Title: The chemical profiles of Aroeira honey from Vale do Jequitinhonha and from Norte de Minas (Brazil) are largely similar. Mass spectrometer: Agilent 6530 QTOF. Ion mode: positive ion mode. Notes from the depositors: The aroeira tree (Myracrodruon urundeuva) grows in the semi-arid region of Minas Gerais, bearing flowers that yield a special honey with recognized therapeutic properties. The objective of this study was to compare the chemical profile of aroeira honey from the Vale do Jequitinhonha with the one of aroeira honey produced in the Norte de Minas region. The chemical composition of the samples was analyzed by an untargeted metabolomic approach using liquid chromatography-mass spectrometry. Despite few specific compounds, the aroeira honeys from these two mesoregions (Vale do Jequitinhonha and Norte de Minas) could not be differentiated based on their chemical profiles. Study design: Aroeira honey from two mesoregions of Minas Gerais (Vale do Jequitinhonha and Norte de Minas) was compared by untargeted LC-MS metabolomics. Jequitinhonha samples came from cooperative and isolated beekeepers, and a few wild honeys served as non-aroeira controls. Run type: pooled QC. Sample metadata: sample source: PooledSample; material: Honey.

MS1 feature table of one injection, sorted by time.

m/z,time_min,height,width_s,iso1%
185.106,8.39,1.3e3,6,-
304.130,8.39,3.0e3,5,-
348.145,8.39,1.1e3,4,-
405.167,8.39,1.1e3,7,-
463.171,8.40,2.1e3,6,-
267.120,8.40,2.1e3,4,-
289.118,8.40,1.3e3,4,-
129.102,8.41,1.4e3,33,-
355.187,8.42,2.5e3,6,20
279.134,8.44,1.9e3,5,-
279.162,8.44,1.4e3,6,-
303.141,8.44,1.4e3,13,-
449.190,8.44,1.4e3,9,-
179.071,8.44,1.3e3,15,-
109.065,8.44,1.2e3,10,-
133.084,8.44,1.1e3,4,-
283.175,8.45,2.1e3,5,-
289.093,8.45,1.5e3,7,-
357.101,8.45,1.3e3,6,-
347.082,8.45,1.1e3,7,-
349.095,8.45,1.1e3,5,-
321.129,8.45,2.7e3,5,-
315.159,8.45,1.3e3,6,-
509.179,8.45,1.1e3,4,-
199.088,8.45,1.1e3,5,-
323.208,8.45,1.1e3,3,-
149.059,8.46,1.9e3,5,-
265.023,8.46,1.6e3,21,-
123.116,8.46,1.5e3,2,-
152.981,8.46,1.4e3,16,-
499.144,8.47,2.7e3,4,22
225.110,8.47,1.9e3,5,-
135.044,8.47,1.6e3,6,-
310.127,8.47,1.5e3,8,-
304.119,8.48,1.8e3,7,-
507.267,8.48,1.5e3,5,-
347.086,8.48,1.1e3,19,-
365.106,8.49,1.3e3,14,-
137.061,8.50,2.0e3,5,-
116.070,8.50,1.7e3,5,-
329.171,8.50,1.4e3,14,-
334.107,8.50,1.4e3,4,-
127.073,8.50,1.4e3,8,-
217.100,8.50,1.2e3,3,-
123.115,8.50,1.1e3,6,-
151.077,8.50,1.0e3,4,-
307.176,8.51,2.4e3,4,34
137.059,8.51,1.8e3,6,-
110.070,8.51,1.0e3,3,-
439.151,8.52,1.1e3,5,-
390.182,8.53,3.0e3,5,-
211.087,8.53,1.8e3,4,-
170.995,8.53,1.2e3,14,-
140.956,8.53,1.0e3,12,-
325.119,8.54,2.9e3,4,-
329.174,8.54,1.4e3,7,-
391.180,8.54,1.1e3,6,-
325.271,8.54,1.1e3,10,-
324.146,8.55,2.9e3,6,-
171.056,8.55,1.7e3,2,-
365.110,8.55,1.2e3,4,-
324.148,8.55,3.1e3,5,-
210.112,8.55,2.4e3,4,-
342.154,8.55,1.5e3,8,-
128.049,8.55,1.3e3,6,-
333.148,8.55,1.2e3,5,-
306.133,8.55,1.2e3,6,-
169.076,8.56,2.6e3,4,-
214.086,8.56,1.8e3,3,-
332.132,8.56,1.5e3,2,-
110.071,8.56,1.2e3,7,-
275.049,8.57,2.7e3,10,-
334.108,8.57,1.7e3,28,-
140.959,8.57,1.2e3,10,-
441.801,8.58,1.5e3,25,-
393.303,8.58,1.3e3,5,-
479.166,8.59,2.4e3,3,28
336.155,8.59,1.6e3,3,-
297.031,8.59,1.4e3,7,-
313.125,8.59,1.1e3,6,-
161.107,8.60,3.5e3,4,-
551.231,8.60,2.2e3,4,-
135.083,8.60,1.0e3,7,-
447.136,8.61,2.5e3,5,-
311.104,8.61,2.1e3,4,-
449.191,8.61,1.5e3,10,-
116.055,8.61,1.5e3,4,-
227.080,8.61,3.6e3,5,-
387.158,8.61,1.3e3,4,-
289.119,8.62,4.7e3,4,-
465.186,8.62,3.9e3,5,29
425.144,8.62,1.4e3,3,-
103.055,8.62,1.4e3,6,-
349.098,8.62,1.4e3,8,-
145.122,8.62,1.1e3,6,-
375.158,8.63,2.2e3,6,34
429.167,8.63,1.5e3,7,-
368.158,8.63,1.3e3,5,-
153.137,8.63,1.3e3,22,-
151.113,8.63,1.2e3,10,-
